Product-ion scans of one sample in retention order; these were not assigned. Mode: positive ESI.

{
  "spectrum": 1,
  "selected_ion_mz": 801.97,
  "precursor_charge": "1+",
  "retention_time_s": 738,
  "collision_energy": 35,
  "msms": [[635.08, 23], [670.52, 23], [687.13, 100], [704.70, 40], [707.04, 69], [708.01, 89], [725.77, 41], [736.03, 21], [783.90, 67], [785.14, 43]]
}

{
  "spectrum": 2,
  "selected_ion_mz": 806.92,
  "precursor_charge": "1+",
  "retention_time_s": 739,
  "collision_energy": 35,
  "msms": [[600.13, 13], [674.83, 49], [692.33, 18], [693.02, 21], [712.16, 36], [712.96, 100], [732.65, 16], [756.17, 12], [787.36, 17], [788.75, 95]]
}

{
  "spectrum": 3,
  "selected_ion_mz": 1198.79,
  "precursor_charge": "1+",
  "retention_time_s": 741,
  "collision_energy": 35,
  "msms": [[770.95, 10], [1009.97, 16], [1010.72, 11], [1083.77, 16], [1084.68, 32], [1102.76, 14], [1103.71, 21], [1104.77, 100], [1118.59, 14], [1122.55, 33]]
}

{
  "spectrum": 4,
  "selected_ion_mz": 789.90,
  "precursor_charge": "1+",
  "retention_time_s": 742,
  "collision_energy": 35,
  "msms": [[561.15, 21], [607.84, 19], [674.88, 66], [675.91, 21], [694.99, 100], [695.95, 70], [713.89, 40], [771.21, 63], [771.94, 49], [772.79, 26]]
}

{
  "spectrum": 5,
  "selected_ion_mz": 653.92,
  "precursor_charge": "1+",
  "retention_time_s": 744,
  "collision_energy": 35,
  "msms": [[431.24, 14], [539.11, 15], [539.88, 100], [551.58, 28], [559.15, 55], [560.05, 53], [576.02, 11], [589.06, 14], [634.98, 17], [635.93, 30]]
}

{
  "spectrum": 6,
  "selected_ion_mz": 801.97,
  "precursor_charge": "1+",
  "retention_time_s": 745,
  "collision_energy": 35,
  "msms": [[615.28, 20], [686.96, 47], [704.98, 25], [707.19, 98], [707.93, 25], [709.02, 33], [725.77, 31], [782.96, 39], [783.81, 53], [784.74, 100]]
}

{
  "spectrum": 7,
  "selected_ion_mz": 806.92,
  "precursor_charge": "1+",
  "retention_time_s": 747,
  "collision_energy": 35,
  "msms": [[581.23, 9], [668.23, 8], [674.92, 34], [692.05, 22], [692.92, 36], [711.91, 10], [712.97, 100], [730.81, 11], [788.90, 36], [806.78, 8]]
}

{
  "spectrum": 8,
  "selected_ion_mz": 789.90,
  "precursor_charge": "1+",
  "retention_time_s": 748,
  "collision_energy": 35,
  "msms": [[601.86, 10], [651.10, 18], [654.43, 10], [675.13, 26], [676.00, 47], [694.91, 100], [696.13, 63], [757.38, 21], [771.18, 40], [780.97, 14]]
}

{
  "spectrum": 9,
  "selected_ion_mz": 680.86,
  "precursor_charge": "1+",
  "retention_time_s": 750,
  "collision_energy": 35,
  "msms": [[492.95, 10], [586.92, 100], [604.35, 6], [604.97, 15]]
}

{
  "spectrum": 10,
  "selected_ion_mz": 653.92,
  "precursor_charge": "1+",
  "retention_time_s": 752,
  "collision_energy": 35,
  "msms": [[522.90, 27], [538.90, 43], [540.00, 100], [559.04, 35], [560.14, 10], [576.61, 26], [601.55, 12], [635.06, 10], [636.12, 12], [636.73, 18]]
}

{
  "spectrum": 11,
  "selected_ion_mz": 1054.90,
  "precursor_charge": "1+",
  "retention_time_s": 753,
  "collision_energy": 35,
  "msms": [[794.91, 3], [865.93, 3], [866.87, 10], [884.61, 3], [940.91, 7], [942.04, 3], [960.02, 11], [960.87, 100], [978.16, 7], [978.89, 22]]
}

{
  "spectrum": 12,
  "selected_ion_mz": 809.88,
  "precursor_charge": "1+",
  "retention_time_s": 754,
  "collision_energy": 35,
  "msms": [[716.96, 19], [774.71, 5], [791.89, 100], [792.82, 94], [793.68, 3], [809.81, 17]]
}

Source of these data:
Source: Homo sapiens
MS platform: Thermo LTQ XL
Sample: fraction: gel slice P; material: sweat; treatment: exercise on treadmill; method: gel loaded with 2ug_Protein; chromatography: Reversed phase; Easy-Spray PepMap 50µm x 150µm, 100Å, 2µm
Data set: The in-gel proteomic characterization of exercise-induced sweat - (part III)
